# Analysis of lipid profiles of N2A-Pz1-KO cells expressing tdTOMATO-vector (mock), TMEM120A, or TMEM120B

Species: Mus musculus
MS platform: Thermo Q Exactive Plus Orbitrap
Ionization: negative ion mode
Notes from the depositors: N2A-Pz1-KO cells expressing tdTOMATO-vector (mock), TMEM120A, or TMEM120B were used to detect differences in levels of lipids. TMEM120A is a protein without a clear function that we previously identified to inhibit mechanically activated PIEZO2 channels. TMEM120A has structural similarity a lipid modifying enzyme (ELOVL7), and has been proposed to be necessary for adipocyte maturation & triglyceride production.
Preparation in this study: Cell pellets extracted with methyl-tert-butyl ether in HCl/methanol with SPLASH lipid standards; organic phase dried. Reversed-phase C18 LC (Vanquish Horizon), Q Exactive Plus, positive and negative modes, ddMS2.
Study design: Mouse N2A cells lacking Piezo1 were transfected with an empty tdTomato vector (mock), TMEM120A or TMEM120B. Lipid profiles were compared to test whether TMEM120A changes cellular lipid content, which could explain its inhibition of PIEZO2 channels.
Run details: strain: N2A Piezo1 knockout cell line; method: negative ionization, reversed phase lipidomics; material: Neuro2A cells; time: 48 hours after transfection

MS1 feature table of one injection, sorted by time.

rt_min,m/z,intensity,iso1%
10.29,632.3938,8.8e4,-
10.29,1027.6767,7.9e4,67
10.29,817.4528,6.4e4,50
10.30,746.3847,5.0e5,34
10.30,568.3623,3.3e5,27
10.30,275.2016,2.9e5,-
10.30,724.4417,2.6e5,45
10.30,558.3335,1.7e5,26
10.30,365.2698,1.6e5,-
10.30,433.3172,1.0e5,-
10.30,829.3921,1.0e5,37
10.30,726.3976,9.2e4,-
10.30,732.3692,8.5e4,34
10.30,808.4018,6.9e4,-
10.30,640.3364,6.5e4,-
10.30,265.0483,6.5e4,-
10.33,644.3933,1.4e5,43
10.33,650.3653,9.1e4,37
10.33,382.2963,5.8e4,-
10.35,227.0541,2.8e5,-
10.35,910.3929,1.0e5,39
10.35,276.2050,6.1e4,-
10.36,828.3887,2.2e5,-
10.36,495.3091,7.0e4,-
10.36,653.3668,6.2e4,-
10.36,814.3730,5.8e4,-
10.37,766.4903,8.6e4,-
10.39,579.3501,7.3e4,-
10.42,220.0269,3.4e5,-
10.42,740.4730,2.2e5,-
10.42,644.3158,2.0e5,39
10.42,612.3285,1.4e5,33
10.42,692.4523,1.2e5,-
10.42,564.3445,1.0e5,-
10.42,624.3884,7.9e4,-
10.42,1003.6767,7.5e4,77
10.43,1029.6920,1.2e5,53
10.43,836.4947,1.1e5,46
10.44,578.3465,2.1e5,-
10.44,772.4021,1.4e5,-
10.44,518.3250,1.3e5,28
10.44,307.0413,1.1e5,-
10.44,534.3563,5.8e4,-
10.46,463.3066,1.4e5,-
10.46,227.1950,1.1e5,-
10.46,342.2472,9.7e4,28
10.46,304.0524,7.1e4,-
10.46,291.2149,6.2e4,-
10.46,237.0411,6.1e4,-
10.46,233.0454,5.8e4,-
10.47,690.3979,4.1e5,38
10.47,384.3120,1.3e5,-
10.47,323.1896,9.3e4,-
10.47,854.4064,6.3e4,-
10.47,312.1792,5.8e4,-
10.49,463.3277,3.9e5,-
10.49,332.2298,2.5e5,14
10.49,433.3323,1.6e5,36
10.49,403.3065,1.1e5,-
10.49,726.3200,8.7e4,-
10.49,604.3621,8.2e4,-
10.49,773.4054,5.8e4,-
10.50,217.0031,3.8e5,-
10.50,289.2193,2.5e5,16
10.50,391.2078,2.4e5,-
10.51,333.2262,4.3e5,18
10.51,313.2385,2.0e5,29
10.51,523.3850,2.0e5,-
10.51,473.2110,1.3e5,-
10.51,227.1959,1.3e5,-
10.51,618.3781,9.2e4,43
10.51,439.2833,6.4e4,-
10.51,371.2203,6.3e4,-
10.51,288.2229,5.9e4,-
10.53,407.2419,1.8e5,-
10.53,825.4794,7.3e4,-
10.53,434.2615,7.1e4,-
10.53,1055.7070,7.1e4,-
10.54,382.2455,2.3e5,-
10.54,298.2469,7.8e4,-
10.54,287.2228,7.7e4,-
10.56,435.2580,1.5e5,-
10.56,383.2205,1.1e5,22
10.56,464.3310,1.0e5,-
10.56,406.2455,9.7e4,-
10.56,555.2140,7.1e4,-
10.56,987.6460,6.5e4,-
10.57,383.2419,5.0e5,18
10.57,359.2204,4.3e5,22
10.57,441.2235,1.2e5,37
10.57,373.2052,9.8e4,-
10.57,339.2347,9.5e4,23
10.57,365.2464,8.8e4,-
10.58,670.3311,4.2e5,-
10.58,752.3373,2.0e5,-
10.58,1013.6609,1.1e5,-
10.58,652.4195,9.7e4,-
10.58,361.2575,6.8e4,-
10.58,207.0310,5.7e4,-
10.60,780.5057,6.0e5,49
